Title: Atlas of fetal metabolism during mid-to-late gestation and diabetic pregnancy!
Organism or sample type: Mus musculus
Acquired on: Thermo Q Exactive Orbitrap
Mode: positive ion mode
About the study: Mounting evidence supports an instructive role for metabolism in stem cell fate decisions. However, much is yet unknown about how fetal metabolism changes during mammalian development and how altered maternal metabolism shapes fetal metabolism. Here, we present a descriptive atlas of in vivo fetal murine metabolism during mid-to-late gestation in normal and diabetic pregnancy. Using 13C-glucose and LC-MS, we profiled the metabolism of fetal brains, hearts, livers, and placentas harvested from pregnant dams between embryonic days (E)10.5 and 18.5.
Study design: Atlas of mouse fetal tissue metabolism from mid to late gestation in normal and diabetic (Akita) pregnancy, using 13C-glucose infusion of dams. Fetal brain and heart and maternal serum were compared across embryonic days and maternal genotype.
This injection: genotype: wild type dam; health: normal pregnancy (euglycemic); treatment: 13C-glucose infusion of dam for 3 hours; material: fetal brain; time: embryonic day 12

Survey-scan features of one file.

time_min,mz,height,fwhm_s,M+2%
10.19,828.0865,3.8e4,30,-
10.19,930.2207,3.3e4,13,-
10.19,235.1165,3.1e4,600,-
10.19,70.5705,3.0e4,16,-
10.19,827.9183,2.7e4,20,-
10.19,176.0911,2.7e4,96,-
10.19,484.1139,2.5e4,16,-
10.19,153.2874,2.2e4,13,-
10.19,74.0968,2.1e4,60,-
10.19,632.1300,2.0e4,13,-
10.19,166.0857,1.8e4,99,-
10.19,968.2182,1.6e4,13,-
10.19,192.1588,1.6e4,37,-
10.19,284.0516,1.6e4,20,-
10.19,979.2083,1.6e4,16,-
10.19,624.1409,1.5e4,13,-
10.19,439.2090,1.4e4,16,-
10.19,298.2727,1.4e4,37,-
10.19,172.1092,1.2e4,23,-
10.19,320.1076,1.2e4,13,-
10.19,392.2856,1.2e4,142,-
10.19,225.1222,1.1e4,26,-
10.19,349.1338,1.1e4,13,-
10.19,189.1225,1.1e4,23,-
10.19,111.1167,9.8e3,44,-
10.19,462.1441,8.9e3,49,-
10.25,746.0947,1.2e5,20,-
10.25,537.0965,8.9e4,17,-
10.25,277.1016,8.6e4,17,-
10.25,355.0172,7.7e4,17,-
10.25,590.0866,6.8e4,20,-
10.25,613.1965,4.7e4,20,-
10.25,212.0136,4.5e4,37,-
10.25,212.0521,4.4e4,33,-
10.25,380.1897,3.3e4,381,-
10.25,372.0436,3.2e4,17,-
10.25,212.1789,3.0e4,23,-
10.25,203.1392,2.7e4,17,-
10.25,174.1595,2.4e4,52,-
10.25,171.1372,2.3e4,148,-
10.25,195.0245,2.0e4,13,-
10.25,749.0776,1.5e4,23,-
10.25,218.1491,1.4e4,30,-
10.25,167.1061,1.3e4,160,-
10.25,370.2319,1.1e4,130,-
10.25,240.1697,1.1e4,33,-
10.25,104.0428,9.3e3,60,-
10.25,331.0008,8.7e3,34,-
10.25,330.2008,8.4e3,54,-
10.30,612.1246,1.5e5,16,-
10.30,104.1185,1.3e5,13,-
10.30,283.2811,9.0e4,47,-
10.30,204.1466,5.1e4,23,-
10.30,556.1353,3.6e4,17,-
10.30,206.1514,2.5e4,27,-
10.30,284.2935,1.9e4,160,-
10.30,380.0737,1.8e4,16,-
10.30,301.1511,1.7e4,16,-
10.30,184.0451,1.4e4,44,-
10.30,519.1764,1.1e4,43,-
10.30,354.2831,9.8e3,57,-
10.30,150.0755,8.7e3,516,-
10.36,263.0861,2.1e5,17,-
10.36,711.1233,1.9e5,17,20
10.36,273.1466,7.8e4,27,-
10.36,733.1049,7.6e4,16,22
10.36,203.1823,4.0e4,30,-
10.36,245.0758,3.6e4,13,-
10.36,203.1595,2.9e4,16,-
10.36,104.1168,2.5e4,40,-
10.36,203.1402,2.5e4,20,-
10.36,467.9948,2.0e4,24,-
10.36,300.1907,1.6e4,23,-
10.36,755.0883,1.5e4,23,-
10.36,104.1917,1.3e4,13,-
10.41,249.0706,5.8e4,17,-
10.41,202.9965,1.4e4,14,-
10.47,248.0753,1.2e5,20,-
10.47,104.1106,1.1e5,27,-
10.47,104.1098,1.0e5,21,-
10.47,142.9380,9.8e4,17,-
10.47,104.1201,7.2e4,13,-
10.47,137.9827,4.9e4,14,-
10.47,104.1118,4.3e4,27,-
10.47,104.0938,3.8e4,37,-
10.47,176.9608,2.4e4,20,-
10.47,244.0224,2.0e4,14,-
10.47,529.9843,1.9e4,21,-
10.47,168.9890,1.4e4,13,-
10.47,397.1004,1.4e4,14,-
10.47,290.0711,1.1e4,31,-
10.53,104.0953,1.6e5,27,-
10.53,104.0997,3.9e4,27,-
10.53,104.1143,3.9e4,21,-
10.53,92.0708,7.9e3,20,-
10.59,212.0740,5.4e4,23,-
10.59,212.1154,4.9e4,23,-
10.59,621.9388,3.2e4,27,-
10.59,212.1108,3.0e4,71,-
10.59,528.9390,2.5e4,41,-
10.59,338.3401,9.2e3,131,-
10.64,444.0295,2.0e5,27,11
10.64,523.9693,2.0e5,27,14
10.64,506.9419,1.4e5,20,16
10.64,506.9562,1.3e5,31,-
10.64,505.0099,1.3e5,20,-
10.64,117.1020,8.9e4,23,-
10.64,507.0166,8.6e4,20,-
10.64,564.9957,8.2e4,20,21
10.64,88.0760,7.3e4,170,-
10.64,487.9827,4.0e4,20,-
10.64,563.9468,3.8e4,27,-
10.64,204.1223,3.6e4,50,-
10.64,104.1357,3.6e4,23,-
10.64,541.9796,3.6e4,24,-
10.64,550.9796,3.5e4,20,-
10.64,990.9118,3.1e4,17,-
10.64,604.9175,2.7e4,24,-
10.64,489.9902,2.1e4,20,-
10.64,528.9221,2.1e4,24,-
10.64,552.9859,1.8e4,24,-
10.64,526.9789,1.8e4,20,-
10.64,509.9504,1.7e4,17,-
10.64,522.9299,1.6e4,27,-
10.64,97.0277,1.5e4,17,-
10.64,264.0524,1.4e4,34,-
10.64,528.9858,1.3e4,17,-
10.64,397.1634,1.3e4,27,-
10.64,568.0037,1.0e4,13,-
10.64,599.9761,9.3e3,17,-
10.64,106.0498,9.0e3,24,-
10.64,116.1068,7.8e3,14,-
10.64,218.1014,6.5e3,34,-
10.70,193.0336,1.2e5,17,-
10.70,213.0701,8.1e4,20,-
10.70,265.1105,6.8e4,34,-
10.70,524.9531,5.4e4,24,-
10.70,212.1756,4.4e4,17,-
10.70,175.0231,3.0e4,17,-
10.70,194.0369,3.0e4,20,-
10.70,195.0404,2.8e4,20,-
10.70,139.0020,2.4e4,14,-
10.70,569.9510,2.4e4,30,-
10.70,310.0070,2.3e4,17,-
10.70,205.1290,2.1e4,24,-
10.70,466.0111,2.0e4,20,-
10.70,192.0496,1.8e4,17,-
10.70,447.0394,1.6e4,24,-
10.70,561.9665,1.5e4,27,-
10.70,508.9627,1.4e4,34,-
10.70,129.0179,1.2e4,14,-
10.70,226.0819,1.2e4,14,-
10.70,225.1222,9.4e3,58,-
10.70,149.0826,8.7e3,17,-
10.70,197.1528,7.7e3,100,-
10.75,297.0553,1.9e5,23,23
10.75,230.9892,1.4e5,23,22
10.75,264.0702,9.6e4,17,-
10.75,256.0290,7.4e4,23,24
10.75,296.0963,6.2e4,20,24
10.75,147.0282,5.8e4,20,-
10.75,698.9680,5.6e4,17,51
10.75,212.1360,4.0e4,17,-
10.75,407.0413,3.8e4,17,-
10.75,274.0392,3.7e4,23,-
10.75,224.0754,3.7e4,23,-
10.75,606.0817,2.9e4,17,-
10.75,214.0736,2.9e4,14,-
10.75,219.0291,2.4e4,20,-
10.75,409.0481,1.9e4,14,-
10.75,408.0448,1.9e4,14,-
10.75,720.9510,1.8e4,17,-
10.75,363.1382,1.5e4,17,-
10.75,224.1274,1.4e4,294,-
10.75,212.0489,1.4e4,27,-
10.75,509.9668,1.3e4,17,-
10.75,262.1424,1.2e4,466,-
10.75,225.0790,1.1e4,14,-
10.75,238.0912,1.1e4,17,-
10.75,270.1799,1.1e4,114,-
10.75,157.0853,9.7e3,134,-
10.75,171.0876,9.3e3,90,-
10.75,718.0353,8.9e3,20,-
10.81,218.0252,6.2e4,20,-
10.81,236.9972,4.1e4,41,-
10.81,250.0370,2.7e4,48,-
10.81,278.0108,2.1e4,45,-
10.81,286.0520,2.0e4,17,-
10.81,354.0053,1.7e4,23,-
10.81,238.0006,1.4e4,34,-
10.81,368.0394,1.3e4,13,-
10.81,243.0253,1.2e4,20,-
10.81,313.0326,1.2e4,17,-
10.81,256.0416,1.1e4,17,-
10.81,157.0279,1.0e4,107,-
10.81,239.0037,9.3e3,41,-
10.81,220.1321,6.2e3,104,-
10.92,341.0016,1.1e5,27,22
10.92,362.9834,3.5e4,59,-
10.92,347.0217,3.5e4,31,-
